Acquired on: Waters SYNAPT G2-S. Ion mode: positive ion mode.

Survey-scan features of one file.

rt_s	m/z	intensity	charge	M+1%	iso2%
32	129.979	1.2e3	-	-	-
32	260.887	1.2e3	-	-	-
32	217.860	1.2e3	-	-	-
32	247.893	1.2e3	-	-	-
32	108.959	1.2e3	-	-	-
32	201.887	9.1e2	-	-	-
32	145.989	8.3e2	-	-	-
32	202.895	7.4e2	-	-	-
34	149.953	2.6e3	-	-	-
34	132.956	2.1e3	-	-	-
34	134.954	1.1e3	-	-	-
34	150.965	9.7e2	-	-	-
36	190.143	2.7e3	-	-	-
36	121.966	2.2e3	-	-	-
36	164.127	1.9e3	-	-	-
38	474.247	2.4e3	-	-	-
38	103.955	2.2e3	-	-	-
38	238.122	2.0e3	-	-	-
38	809.440	1.9e3	-	-	-
38	765.913	1.8e3	-	-	-
40	352.192	2.8e3	-	-	-
40	447.198	2.5e3	-	-	-
40	373.199	2.5e3	-	-	-
40	154.966	2.4e3	-	-	-
40	366.138	2.4e3	-	-	-
40	435.218	2.0e3	-	-	-
40	167.974	1.9e3	-	-	-
40	133.086	1.8e3	-	-	-
43	371.227	2.8e3	-	-	-
43	312.325	2.8e3	-	-	-
43	261.110	2.6e3	-	-	-
43	233.076	2.5e3	-	-	-
43	833.462	2.3e3	-	-	-
43	591.358	2.3e3	-	-	-
43	717.361	2.3e3	-	-	-
43	249.110	2.3e3	-	-	-
43	245.098	2.3e3	-	-	-
43	589.339	2.0e3	-	-	-
45	223.094	2.4e3	-	-	-
45	503.303	1.8e3	-	-	-
45	463.169	1.6e3	-	-	-
47	283.050	2.4e3	-	-	-
47	284.056	2.3e3	-	-	-
47	90.948	2.2e3	-	-	-
47	251.125	2.1e3	-	-	-
47	243.031	1.7e3	-	-	-
47	267.120	1.7e3	-	-	-
47	249.008	1.6e3	-	-	-
47	245.136	1.6e3	-	-	-
49	114.091	2.8e3	-	-	-
49	141.110	2.0e3	-	-	-
49	239.089	1.7e3	-	-	-
49	149.978	1.2e3	-	-	-
51	90.903	2.7e3	-	-	-
51	171.149	2.2e3	-	-	-
51	167.951	2.0e3	-	-	-
51	185.115	1.9e3	-	-	-
51	135.926	1.7e3	-	-	-
51	283.826	1.6e3	-	-	-
51	179.064	1.3e3	-	-	-
51	304.797	1.1e3	-	-	-
51	153.937	8.1e2	-	-	-
53	312.828	1.3e3	-	-	-
53	284.833	1.2e3	-	-	-
53	228.231	7.2e2	-	-	-
53	158.097	6.2e2	-	-	-
55	294.860	1.6e3	-	-	-
55	295.851	1.1e3	-	-	-
55	248.858	1.1e3	-	-	-
55	236.834	8.4e2	-	-	-
55	271.846	7.8e2	-	-	-
55	130.981	7.0e2	-	-	-
55	255.832	6.8e2	-	-	-
55	165.990	6.4e2	-	-	-
55	266.867	6.4e2	-	-	-
55	171.977	5.4e2	-	-	-
55	125.986	4.1e2	-	-	-
57	122.019	2.5e3	-	-	-
57	143.039	1.4e3	-	-	-
57	84.960	1.2e3	-	-	-
57	108.959	1.2e3	-	-	-
57	117.959	7.8e2	-	-	-
57	127.967	6.6e2	-	-	-
57	222.959	6.2e2	-	-	-
57	143.981	6.0e2	-	-	-
57	129.995	5.7e2	-	-	-
57	103.942	4.6e2	-	-	-
57	181.933	4.0e2	-	-	-
57	185.893	3.8e2	-	-	-
57	115.980	3.2e2	-	-	-
59	129.953	1.8e3	-	-	-
59	303.884	1.5e3	-	-	-
59	97.008	1.0e3	-	-	-
59	142.966	8.9e2	-	-	-
59	153.998	7.9e2	-	-	-
59	168.013	6.8e2	-	-	-
59	171.992	6.4e2	-	-	-
59	200.972	6.1e2	-	-	-
59	273.892	5.2e2	-	-	-
59	125.003	5.0e2	-	-	-
59	178.990	4.8e2	-	-	-
59	236.878	4.5e2	-	-	-
59	112.967	4.4e2	-	-	-
59	234.863	4.3e2	-	-	-
59	263.864	4.0e2	-	-	-
59	199.943	3.8e2	-	-	-
59	98.512	3.8e2	-	-	-
59	295.894	3.4e2	-	-	-
59	201.887	3.2e2	-	-	-
59	240.890	3.2e2	-	-	-
61	112.956	2.6e3	-	-	-
61	158.961	1.9e3	-	-	-
61	209.950	9.6e2	-	-	-
61	128.972	7.4e2	-	-	-
61	234.992	6.3e2	-	-	-
61	148.962	5.9e2	-	-	-
61	301.890	5.4e2	-	-	-
61	183.912	5.4e2	-	-	-
61	71.929	5.2e2	-	-	-
61	254.888	4.9e2	-	-	-
61	274.901	4.7e2	-	-	-
61	331.813	4.3e2	-	-	-
61	143.997	4.2e2	-	-	-
61	117.935	4.2e2	-	-	-
61	325.867	4.1e2	-	-	-
61	278.899	3.7e2	-	-	-
61	143.959	3.5e2	-	-	-
61	94.966	3.3e2	-	-	-
61	223.906	3.0e2	-	-	-
61	240.969	2.8e2	-	-	-
61	209.928	2.7e2	-	-	-
64	125.962	2.0e3	-	-	-
64	102.013	1.9e3	-	-	-
64	259.893	1.5e3	-	-	-
64	236.939	1.5e3	-	-	-
64	149.984	1.4e3	-	-	-
64	128.971	7.6e2	-	-	-
64	348.887	7.3e2	-	-	-
64	408.788	7.2e2	-	-	-
64	235.870	6.9e2	-	-	-
64	214.894	5.1e2	-	-	-
64	197.891	4.5e2	-	-	-
64	265.864	3.6e2	-	-	-
64	302.042	3.5e2	-	-	-
64	219.948	2.7e2	-	-	-
64	331.883	2.4e2	-	-	-
66	275.888	2.4e3	-	-	-
66	89.940	2.2e3	-	-	-
66	139.981	1.7e3	-	-	-
66	107.951	1.2e3	-	-	-
66	231.898	8.2e2	-	-	-
66	453.786	8.0e2	-	-	-
66	253.880	6.5e2	-	-	-
66	248.931	3.2e2	-	-	-
66	220.906	3.1e2	-	-	-
66	223.871	3.1e2	-	-	-
66	184.885	2.9e2	-	-	-
68	276.896	2.5e3	-	-	-
68	190.933	1.8e3	-	-	-
68	226.954	1.5e3	-	-	-
68	195.912	1.2e3	-	-	-
68	237.935	7.0e2	-	-	-
68	247.893	6.2e2	-	-	-
68	228.232	6.0e2	-	-	-
68	192.944	5.1e2	-	-	-
68	186.956	4.7e2	-	-	-
68	219.054	4.6e2	-	-	-
68	182.985	4.6e2	-	-	-
68	135.945	4.4e2	-	-	-
68	258.863	4.4e2	-	-	-
68	370.834	4.1e2	-	-	-
68	189.936	3.9e2	-	-	-
68	392.815	3.3e2	-	-	-
70	213.888	1.2e3	-	-	-
70	132.977	8.9e2	-	-	-
70	217.859	8.8e2	-	-	-
70	256.891	7.7e2	-	-	-
70	176.972	6.8e2	-	-	-
70	203.938	5.5e2	-	-	-
70	237.909	5.3e2	-	-	-
70	167.917	5.3e2	-	-	-
70	304.888	4.9e2	-	-	-
70	106.992	4.8e2	-	-	-
70	277.880	3.8e2	-	-	-
70	294.856	3.7e2	-	-	-
70	223.919	3.6e2	-	-	-
70	234.933	3.6e2	-	-	-
70	162.996	3.5e2	-	-	-
70	291.865	3.3e2	-	-	-
70	217.955	3.3e2	-	-	-
70	307.860	3.1e2	-	-	-
70	286.921	2.5e2	-	-	-
70	358.813	1.9e2	-	-	-
72	262.858	7.5e2	-	-	-
72	183.932	5.4e2	-	-	-
72	165.982	4.9e2	-	-	-
72	252.872	4.3e2	-	-	-
72	250.119	4.3e2	-	-	-
72	172.862	3.2e2	-	-	-
72	194.953	2.9e2	-	-	-
72	112.971	2.9e2	-	-	-
72	74.938	2.4e2	-	-	-
72	84.938	2.3e2	-	-	-
72	145.930	2.2e2	-	-	-
74	277.899	6.4e2	-	-	-
74	219.898	6.0e2	-	-	-
74	160.972	4.3e2	-	-	-
74	318.791	3.6e2	-	-	-
74	142.988	2.8e2	-	-	-
74	110.960	2.7e2	-	-	-
76	191.940	1.5e3	-	-	-
76	287.888	5.3e2	-	-	-
76	199.996	3.6e2	-	-	-
76	202.895	3.5e2	-	-	-
76	121.028	3.1e2	-	-	-
76	274.048	3.0e2	-	-	-
76	124.956	3.0e2	-	-	-
76	295.888	2.6e2	-	-	-
76	132.958	2.3e2	-	-	-
76	351.836	2.2e2	-	-	-
76	238.898	1.8e2	-	-	-
76	105.955	1.5e2	-	-	-
78	260.887	5.5e2	-	-	-
78	248.901	4.8e2	-	-	-
78	274.898	4.4e2	-	-	-
78	187.923	4.4e2	-	-	-
78	244.867	3.6e2	-	-	-
78	293.846	3.4e2	-	-	-
78	177.957	3.0e2	-	-	-
78	268.909	2.6e2	-	-	-
78	222.112	2.6e2	-	-	-
78	121.972	2.4e2	-	-	-
78	279.915	1.8e2	-	-	-
80	213.922	1.0e3	-	-	-
80	295.836	4.7e2	-	-	-
80	178.991	4.5e2	-	-	-
80	211.930	2.9e2	-	-	-
80	227.957	2.6e2	-	-	-
80	200.201	2.4e2	-	-	-
80	251.886	2.2e2	-	-	-
80	295.896	1.8e2	-	-	-
83	260.891	5.4e2	-	-	-
83	138.964	5.0e2	-	-	-
83	270.888	4.8e2	-	-	-
83	161.970	4.5e2	-	-	-
83	172.153	4.4e2	-	-	-
83	153.957	3.3e2	-	-	-
83	206.949	2.5e2	-	-	-
83	181.979	2.4e2	-	-	-
83	111.091	2.2e2	-	-	-
83	414.267	1.8e2	-	-	-
85	224.927	5.7e2	-	-	-
85	277.862	4.2e2	-	-	-
85	249.938	3.8e2	-	-	-
85	157.974	3.8e2	-	-	-
85	210.933	3.1e2	-	-	-
85	132.967	2.5e2	-	-	-
87	230.890	8.9e2	-	-	-
87	185.927	7.8e2	-	-	-
87	263.865	3.0e2	-	-	-
87	183.095	2.9e2	-	-	-
87	281.895	2.5e2	-	-	-
87	231.932	2.4e2	-	-	-
87	382.838	2.2e2	-	-	-
87	327.856	1.9e2	-	-	-
87	156.984	1.9e2	-	-	-
89	177.979	3.7e2	-	-	-
89	313.905	3.3e2	-	-	-
89	414.744	2.5e2	-	-	-
89	236.000	1.6e2	-	-	-
91	142.967	6.8e2	-	-	-
91	235.871	5.4e2	-	-	-
91	243.883	5.3e2	-	-	-
91	210.951	3.0e2	-	-	-
91	304.893	2.8e2	-	-	-
91	250.952	2.7e2	-	-	-
91	128.019	2.2e2	-	-	-
91	88.932	2.1e2	-	-	-
91	256.853	2.0e2	-	-	-
91	277.885	1.6e2	-	-	-
93	256.888	5.2e2	-	-	-
93	140.963	3.9e2	-	-	-
93	270.891	3.3e2	-	-	-
93	310.848	2.8e2	-	-	-
93	211.916	2.6e2	-	-	-
93	331.913	2.4e2	-	-	-
93	185.900	2.4e2	-	-	-
93	242.892	2.1e2	-	-	-
95	313.846	3.2e2	-	-	-
95	252.873	3.2e2	-	-	-
95	210.939	3.1e2	-	-	-
95	240.890	2.5e2	-	-	-
95	257.852	2.3e2	-	-	-
95	393.218	2.1e2	-	-	-
95	261.895	2.0e2	-	-	-
95	226.895	1.7e2	-	-	-
95	123.965	1.2e2	-	-	-
98	282.883	4.4e2	-	-	-
98	70.958	3.6e2	-	-	-
98	272.880	3.4e2	-	-	-
98	207.946	3.1e2	-	-	-
98	135.970	3.0e2	-	-	-
98	209.926	2.6e2	-	-	-
98	177.864	1.6e2	-	-	-
100	234.863	3.2e2	-	-	-
100	208.912	3.1e2	-	-	-
100	251.914	3.0e2	-	-	-
100	263.870	1.8e2	-	-	-
100	111.023	1.7e2	-	-	-
102	139.982	1.2e3	-	-	-
102	277.880	3.6e2	-	-	-
102	237.906	3.5e2	-	-	-
102	194.937	3.2e2	-	-	-
102	186.957	3.0e2	-	-	-
102	193.132	2.9e2	-	-	-
102	262.878	2.6e2	-	-	-
102	194.955	2.0e2	-	-	-
102	110.960	1.7e2	-	-	-
104	259.889	7.0e2	-	-	-
104	158.040	6.6e2	-	-	-
104	185.925	4.5e2	-	-	-
104	234.933	4.4e2	-	-	-
104	270.885	4.0e2	-	-	-
104	208.884	2.7e2	-	-	-
104	115.980	2.7e2	-	-	-
104	174.972	2.6e2	-	-	-
104	200.202	2.4e2	-	-	-
104	90.903	2.2e2	-	-	-
104	215.901	1.3e2	-	-	-
106	213.923	6.3e2	-	-	-
106	271.891	2.7e2	-	-	-
106	352.193	2.7e2	-	-	-
106	309.938	2.7e2	-	-	-
106	102.950	2.7e2	-	-	-
106	201.865	2.6e2	-	-	-
106	150.958	2.5e2	-	-	-
106	290.889	2.0e2	-	-	-
106	408.781	2.0e2	-	-	-
109	318.793	3.9e2	-	-	-
109	267.897	2.7e2	-	-	-
109	131.083	2.5e2	-	-	-
109	138.972	1.7e2	-	-	-
111	125.962	8.8e2	-	-	-
111	264.871	7.7e2	-	-	-
111	158.973	4.4e2	-	-	-
111	259.853	4.3e2	-	-	-
111	189.002	2.3e2	-	-	-
111	172.861	2.3e2	-	-	-
111	160.916	2.2e2	-	-	-
111	143.981	2.2e2	-	-	-
111	191.143	1.9e2	-	-	-
111	354.870	1.8e2	-	-	-
113	177.948	3.8e2	-	-	-
113	263.863	2.9e2	-	-	-
113	295.872	2.5e2	-	-	-
113	236.833	2.2e2	-	-	-
113	309.202	2.1e2	-	-	-
115	206.916	6.7e2	-	-	-
115	170.990	4.3e2	-	-	-
115	253.880	4.2e2	-	-	-
115	242.883	4.0e2	-	-	-
115	239.892	3.9e2	-	-	-
115	193.920	3.0e2	-	-	-
115	223.909	2.8e2	-	-	-
115	249.909	2.7e2	-	-	-
115	176.973	2.6e2	-	-	-
115	213.969	2.3e2	-	-	-
115	334.831	2.0e2	-	-	-
117	139.963	5.4e2	-	-	-
117	277.859	3.4e2	-	-	-
117	257.852	3.0e2	-	-	-
117	114.956	2.2e2	-	-	-
117	153.957	2.1e2	-	-	-
117	161.969	1.9e2	-	-	-
117	98.972	1.5e2	-	-	-
117	173.000	1.5e2	-	-	-
119	199.997	2.4e2	-	-	-
119	186.008	2.0e2	-	-	-
119	214.915	1.9e2	-	-	-
119	301.855	1.7e2	-	-	-
119	261.906	1.5e2	-	-	-
121	181.931	3.8e2	-	-	-
121	209.943	2.8e2	-	-	-
121	247.868	2.1e2	-	-	-
121	325.867	1.9e2	-	-	-
121	118.943	1.7e2	-	-	-
124	413.266	7.1e2	-	-	-
124	142.962	6.2e2	-	-	-
124	213.922	5.3e2	-	-	-
124	287.888	4.9e2	-	-	-
124	274.859	2.9e2	-	-	-
124	162.099	2.9e2	-	-	-
124	324.863	2.8e2	-	-	-
124	254.868	2.6e2	-	-	-
124	127.967	2.4e2	-	-	-
124	106.992	2.3e2	-	-	-
124	212.964	2.2e2	-	-	-
124	273.882	2.2e2	-	-	-
124	143.996	1.8e2	-	-	-
124	229.933	1.6e2	-	-	-
